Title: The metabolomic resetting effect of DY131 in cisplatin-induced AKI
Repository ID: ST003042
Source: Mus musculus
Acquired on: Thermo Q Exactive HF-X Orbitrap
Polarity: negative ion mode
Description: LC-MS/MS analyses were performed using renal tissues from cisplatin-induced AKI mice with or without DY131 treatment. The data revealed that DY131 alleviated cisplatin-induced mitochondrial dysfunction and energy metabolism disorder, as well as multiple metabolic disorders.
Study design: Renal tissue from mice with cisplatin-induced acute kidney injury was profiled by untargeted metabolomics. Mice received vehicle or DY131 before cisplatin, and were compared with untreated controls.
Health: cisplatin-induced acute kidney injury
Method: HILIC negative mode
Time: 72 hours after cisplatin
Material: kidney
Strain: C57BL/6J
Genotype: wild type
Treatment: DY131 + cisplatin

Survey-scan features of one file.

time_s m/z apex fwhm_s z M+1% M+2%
378 243.098 1.5e4 4 - - -
379 102.055 4.0e4 7 - - -
379 162.055 2.6e4 7 - - -
379 234.976 1.8e4 8 - - -
380 286.060 4.7e4 4 - - -
380 202.083 4.0e4 4 - - -
381 227.067 1.9e5 6 - - -
381 242.079 2.8e4 4 - - -
381 92.024 2.3e4 19 - - -
381 277.217 1.1e4 6 - - -
382 159.029 1.1e5 4 - - -
382 325.184 1.2e4 10 - - -
383 71.013 7.1e4 7 - - -
384 228.087 1.8e5 5 - - -
384 265.083 1.7e5 4 - - -
384 290.020 1.2e5 4 - - -
384 191.019 3.6e4 13 - - -
384 357.089 2.6e4 7 - - -
385 193.035 7.2e4 6 - - -
385 232.013 4.5e4 5 - - -
385 150.041 4.1e4 9 - - -
385 172.001 3.8e4 5 - - -
385 145.049 3.6e4 9 - - -
385 132.867 3.3e4 5 - - -
385 225.168 3.0e4 10 - - -
385 320.038 2.8e4 11 - - -
385 209.045 2.2e4 16 - - -
385 212.092 2.2e4 12 - - -
385 302.072 2.0e4 7 - - -
385 431.071 1.9e4 9 - - -
385 76.028 1.9e4 4 - - -
385 132.029 1.5e4 8 - - -
385 237.091 1.0e4 8 - - -
385 239.077 3.9e4 5 - - -
385 294.029 3.5e4 9 - - -
385 82.953 3.4e4 8 - - -
385 154.036 2.1e4 10 - - -
385 398.124 1.4e4 6 - - -
385 148.969 1.3e4 7 - - -
386 230.102 1.7e5 3 - - -
386 213.051 6.4e4 5 - - -
386 244.093 3.0e4 9 - - -
386 196.993 2.7e4 15 - - -
386 313.104 1.9e4 6 - - -
386 169.061 1.6e4 9 - - -
387 337.078 1.4e5 4 - - -
387 235.953 3.8e4 10 - - -
387 254.015 3.2e4 18 - - -
387 79.956 3.0e4 29 - - -
387 202.035 2.9e4 5 - - -
387 194.905 2.4e4 10 - - -
387 93.008 2.0e4 18 - - -
388 218.077 6.9e4 6 - - -
388 159.065 6.8e4 7 - - -
388 225.064 5.5e4 4 - - -
388 227.201 2.5e4 10 - - -
388 315.081 1.8e4 9 - - -
388 226.108 1.2e4 6 - - -
389 297.004 4.0e4 9 - - -
389 278.000 1.6e4 7 - - -
390 164.038 7.9e4 7 - - -
390 189.978 2.5e4 6 - - -
390 445.131 1.6e4 4 - - -
391 169.992 2.0e4 4 - - -
393 102.055 2.0e5 4 - - -
393 308.098 9.5e4 5 - - -
393 179.037 6.9e4 19 - - -
393 265.019 3.7e4 6 - - -
393 140.034 2.8e4 22 - - -
394 227.064 1.8e5 6 - - -
394 189.087 1.4e5 5 - - -
394 214.071 4.0e4 4 - - -
394 303.051 3.0e4 6 - - -
394 241.217 1.8e4 26 - - -
395 167.043 1.2e5 6 - - -
395 291.130 1.0e5 4 - - -
395 109.039 8.4e4 10 - - -
395 481.164 7.3e4 3 - - -
395 125.034 6.6e4 8 - - -
395 152.034 5.4e4 22 - - -
395 256.235 5.3e4 35 - - -
395 329.086 5.0e4 4 - - -
395 212.032 3.9e4 8 - - -
395 250.145 2.8e4 14 - - -
396 187.060 2.4e5 4 - - -
396 143.034 1.9e5 6 - - -
396 166.050 4.0e4 22 - - -
396 297.243 3.1e4 20 - - -
396 208.056 2.8e4 6 - - -
396 303.232 2.2e4 25 - - -
396 295.227 2.1e4 28 - - -
396 323.038 2.0e4 18 - - -
396 192.066 1.9e4 15 - - -
397 206.154 3.6e4 34 - - -
397 211.083 3.5e4 6 - - -
398 327.181 4.6e4 35 - - -
398 272.086 4.2e4 4 - - -
398 86.024 3.1e4 26 - - -
399 299.097 1.3e5 5 - - -
399 138.018 1.0e5 164 - - -
399 210.007 6.5e4 4 - - -
399 309.170 5.3e4 29 - - -
399 71.013 4.5e4 3 - - -
399 311.037 2.8e4 5 - - -
399 163.024 2.7e4 9 - - -
399 258.071 2.1e4 6 - - -
400 113.034 2.4e5 6 - - -
400 188.067 2.2e5 4 - - -
400 114.018 1.8e5 7 - - -
400 216.023 8.0e4 6 - - -
400 245.113 7.9e4 3 - - -
400 82.953 2.8e4 5 - - -
400 93.008 2.5e4 9 - - -
400 214.048 1.5e5 3 - - -
400 285.081 4.0e4 5 - - -
400 150.055 3.0e4 18 - - -
400 162.055 2.0e4 5 - - -
400 168.102 1.8e4 5 - - -
400 404.105 1.7e4 4 - - -
401 189.076 1.7e5 4 - - -
401 129.055 8.0e4 8 - - -
401 267.072 4.1e4 6 - - -
401 261.037 2.0e4 6 - - -
402 207.014 1.3e5 4 - - -
402 159.065 6.4e4 7 - - -
402 156.065 4.1e4 11 - - -
402 213.049 1.9e4 5 - - -
403 91.029 2.1e4 5 - - -
404 369.098 1.7e5 6 - - -
404 200.032 1.2e5 13 - - -
405 114.935 2.3e5 19 - - -
405 383.114 1.3e5 5 - - -
405 102.026 9.9e4 5 - - -
405 168.980 7.1e4 5 - - -
405 143.070 5.8e4 5 - - -
406 152.995 2.4e5 5 - - -
406 197.021 2.0e5 5 - - -
406 210.053 1.9e5 5 - - -
406 257.042 1.8e5 4 - - -
406 228.064 1.8e5 5 - - -
406 256.095 1.4e5 4 - - -
406 388.149 1.0e5 4 - - -
406 319.090 9.0e4 5 - - -
406 85.003 8.8e4 5 - - -
406 157.122 7.7e4 11 - - -
406 398.119 6.8e4 5 - - -
407 73.028 2.3e5 5 - - -
407 120.037 1.3e5 276 - - -
409 176.034 6.8e4 53 - - -
410 144.065 1.1e5 5 - - -
410 221.066 6.9e4 28 - - -
410 158.909 3.9e4 13 - - -
410 182.021 2.5e5 4 - - -
410 230.066 1.4e5 7 - - -
410 177.039 8.3e4 18 - - -
410 404.089 6.3e4 7 - - -
410 109.040 3.5e4 7 - - -
411 159.029 1.8e5 5 - - -
412 282.251 5.1e4 14 - - -
413 78.958 2.5e5 12 - - -
413 267.011 2.1e5 4 - - -
414 140.011 2.2e5 4 - - -
414 152.995 1.1e5 5 - - -
414 296.051 1.1e5 4 - - -
415 96.968 1.8e5 29 - - -
415 199.000 1.8e5 5 - - -
415 185.081 3.0e4 26 - - -
417 251.003 1.6e5 5 - - -
418 205.071 1.7e5 3 - - -
418 145.560 1.2e5 5 - - -
418 110.024 7.6e4 253 - - -
418 207.014 4.2e4 5 - - -
418 280.236 4.1e4 16 - - -
418 186.040 3.2e4 7 - - -
419 112.998 1.0e5 20 - - -
419 331.046 9.8e4 4 - - -
419 228.048 8.3e4 5 - - -
419 353.038 6.4e4 6 - - -
419 244.013 5.4e4 6 - - -
419 488.162 5.0e4 5 - - -
419 359.045 4.6e4 6 - - -
420 337.063 1.5e5 5 - - -
420 375.018 4.9e4 6 - - -
420 118.050 4.5e4 5 - - -
420 245.971 4.1e4 5 - - -
420 226.995 3.8e4 5 - - -
421 131.034 8.9e4 59 - - -
421 145.061 7.1e4 11 - - -
422 250.057 7.1e4 9 - - -
423 160.024 1.6e5 6 - - -
423 297.243 2.8e4 23 - - -
423 167.118 1.6e4 9 - - -
424 154.061 2.3e5 29 - - -
424 225.993 5.2e4 5 - - -
424 417.571 2.5e4 5 - - -
424 192.065 1.7e4 7 - - -
425 112.050 1.5e5 113 - - -
425 275.021 1.3e5 4 - - -
425 157.122 6.5e4 7 - - -
425 308.991 4.8e4 4 - - -
425 327.001 4.0e4 10 - - -
425 229.011 3.5e4 4 - - -
425 71.013 2.9e4 8 - - -
425 316.116 2.7e4 13 - - -
426 287.049 1.8e5 6 - - -
426 314.965 1.4e5 7 - - -
426 171.102 1.4e5 28 - - -
426 114.018 1.1e5 21 - - -
426 301.065 4.6e4 7 - - -
426 105.018 4.4e4 61 - - -
426 279.035 3.9e4 10 - - -
426 300.120 3.1e4 5 - - -
426 331.013 2.9e4 5 - - -
426 303.232 1.7e4 28 - - -
427 235.991 8.0e4 9 - - -
427 90.026 7.2e4 232 - - -
427 346.055 3.5e4 7 - - -
427 357.012 2.4e4 4 - - -
427 293.176 2.1e4 11 - - -
428 247.970 3.9e4 5 - - -
428 96.008 3.1e4 21 - - -
429 203.030 1.8e5 5 - - -
429 226.048 1.7e5 3 - - -
429 196.985 1.3e5 5 - - -
429 300.085 1.2e5 3 - - -
429 261.109 8.5e4 4 - - -
429 125.034 3.3e4 31 - - -
429 173.081 2.8e4 25 - - -
429 162.055 2.6e4 31 - - -
430 166.050 4.6e4 32 - - -
430 455.096 4.3e4 4 - - -
430 253.217 3.6e4 31 - - -
431 116.070 1.6e5 10 - - -
431 142.050 9.1e4 13 - - -
431 182.042 5.9e4 4 - - -
431 160.910 2.3e4 30 - - -
431 140.034 2.2e4 6 - - -
432 351.056 2.4e5 4 1 11 -
432 486.043 6.1e4 4 - - -
432 163.024 5.2e4 6 - - -
432 468.033 3.8e4 4 - - -
432 123.055 2.8e4 14 - - -
433 177.039 2.6e5 5 - - -
434 242.006 4.0e4 8 - - -
434 93.008 2.0e4 18 - - -
434 269.212 1.6e4 20 - - -
434 418.042 6.7e4 9 - - -
434 241.217 1.4e4 6 - - -
434 270.002 1.4e4 10 - - -
435 164.071 1.9e4 7 - - -
436 298.033 2.0e4 11 - - -
436 192.066 1.7e4 16 - - -
436 305.135 1.3e4 4 - - -
437 174.991 4.7e4 30 - - -
437 542.080 1.8e4 4 - - -
438 112.936 2.4e5 5 - - -
438 257.006 1.9e5 7 - - -
438 116.034 1.2e5 5 - - -
438 247.093 7.3e4 3 - - -
438 296.037 2.7e4 7 - - -
438 256.022 2.3e4 6 - - -
438 153.029 1.6e4 7 - - -
438 186.113 1.5e4 7 - - -
438 183.004 1.4e4 6 - - -
439 274.104 6.0e4 6 - - -
439 329.011 3.9e4 5 - - -
439 258.038 3.6e4 4 - - -
439 231.941 3.2e4 5 - - -
439 270.938 2.3e4 10 - - -
439 418.543 1.5e4 10 - - -
439 199.968 1.1e4 7 - - -
440 307.114 1.1e5 5 - - -
440 158.009 9.8e4 5 - - -
440 191.019 5.5e4 36 - - -
440 447.066 4.0e4 5 - - -
440 122.975 3.3e4 41 - - -
440 294.029 1.8e4 13 - - -
441 188.962 2.0e5 7 - - -
441 168.006 9.3e4 8 - - -
441 282.944 7.4e4 5 - - -
441 234.061 6.4e4 6 - - -
441 222.977 6.4e4 4 - - -
441 388.095 6.3e4 5 - - -
441 210.910 5.8e4 6 - - -
441 242.936 4.3e4 6 - - -
441 244.959 3.4e4 5 - - -
441 192.988 3.0e4 17 - - -
441 321.130 2.0e4 10 - - -
441 277.216 1.2e4 11 - - -
442 279.566 7.7e4 5 - - -
442 202.035 7.3e4 5 - - -
442 219.062 6.1e4 4 - - -
442 266.940 5.2e4 9 - - -
442 118.050 2.4e4 11 - - -
442 250.144 1.8e4 15 - - -
443 560.140 6.9e4 4 - - -
444 558.064 1.2e5 4 - - -
445 157.122 5.4e4 10 - - -
445 162.892 1.4e4 10 - - -
446 194.905 8.8e4 16 - - -
446 172.957 6.9e4 22 - - -
446 403.555 4.9e4 6 - - -
446 233.154 1.8e4 10 - - -
446 108.044 1.4e4 18 - - -
447 560.079 1.5e5 3 - - -
447 283.104 5.5e4 5 - - -
447 234.871 1.3e4 6 - - -
448 260.088 7.7e4 4 - - -
448 241.022 6.4e4 6 - - -
448 516.055 1.8e4 5 - - -
448 237.870 1.2e4 9 - - -
449 188.019 1.4e5 4 - - -
449 82.953 5.4e4 23 - - -
449 330.996 2.6e4 14 - - -
449 287.953 1.7e4 11 - - -
449 195.905 1.5e4 9 - - -
450 253.086 7.0e4 4 - - -
451 288.949 6.3e4 14 - - -
451 114.055 5.6e4 7 - - -
451 309.856 3.3e4 4 - - -
451 306.857 2.9e4 4 - - -
452 274.104 1.6e5 5 - - -
452 184.001 1.2e5 6 - - -
452 405.074 8.2e4 5 - - -
452 86.023 2.4e4 7 - - -
452 444.022 5.3e4 6 - - -
453 287.017 1.9e5 7 - - -
453 176.916 1.7e5 4 - - -
453 195.926 1.6e5 4 - - -
453 290.955 8.3e4 8 - - -
453 248.983 7.9e4 15 - - -
453 384.984 7.7e4 5 - - -
453 232.883 6.6e4 6 - - -
454 266.957 1.9e5 7 - - -
454 302.533 1.7e5 5 - - -
454 168.990 1.5e5 7 - - -
454 328.940 1.0e5 5 - - -
454 79.956 7.9e4 7 - - -
454 496.073 7.2e4 6 - - -
454 305.027 3.1e4 8 - - -
455 270.931 9.9e4 11 - - -
455 346.951 4.7e4 4 - - -
456 540.054 1.7e5 4 - - -
456 261.001 1.7e5 17 - - -
456 116.070 1.2e5 169 - - -
456 662.102 6.1e4 4 - - -
456 114.018 5.2e4 6 - - -
457 254.958 1.4e5 6 - - -
457 238.905 7.2e4 4 - - -
457 370.960 6.5e4 8 - - -
457 296.914 5.2e4 6 - - -
457 308.978 3.8e4 6 - - -
457 297.152 3.6e4 27 - - -
457 160.039 2.7e4 9 - - -
458 278.967 2.3e5 6 - - -
458 338.934 8.3e4 7 - - -
459 85.028 2.5e5 5 - - -
459 333.058 2.3e5 4 - - -
459 368.999 5.2e4 6 - - -
459 419.542 3.4e4 17 - - -
459 162.055 2.3e4 17 - - -
460 326.978 2.0e5 6 - - -
460 211.001 9.0e4 4 - - -
460 401.025 6.8e4 4 - - -
460 214.012 4.5e4 7 - - -
460 297.996 3.5e4 5 - - -
460 388.971 1.7e4 5 - - -
461 114.055 5.1e4 6 - - -
461 246.985 3.4e4 12 - - -
462 420.996 9.3e4 5 - - -
462 242.006 9.2e4 8 - - -
462 317.109 8.6e4 7 - - -
462 383.012 5.8e4 3 - - -
463 226.012 1.8e5 12 - - -
463 274.056 1.0e5 5 - - -
463 250.012 2.2e4 9 - - -
464 428.026 1.8e5 4 - - -
464 446.071 1.5e5 4 - - -
464 487.099 1.2e5 4 - - -
464 154.061 9.1e4 40 - - -
464 361.065 8.2e4 8 - - -
464 520.118 7.5e4 4 - - -
464 464.079 6.2e4 4 - - -
464 156.000 3.6e4 11 - - -
465 243.038 6.8e4 7 - - -
466 398.015 1.9e5 7 - - -
466 440.036 4.4e4 6 - - -
466 621.083 4.1e4 5 - - -
466 378.026 3.8e4 8 - - -
466 282.251 2.6e4 8 - - -
466 196.001 1.8e4 10 - - -
467 257.006 4.9e4 25 - - -
467 472.061 4.3e4 6 - - -
467 86.023 2.5e4 4 - - -
467 203.022 1.5e4 11 - - -
468 244.022 1.5e5 11 - - -
468 179.037 8.4e4 32 - - -
468 114.018 5.3e4 30 - - -
468 145.049 3.8e4 33 - - -
468 270.002 3.3e4 7 - - -
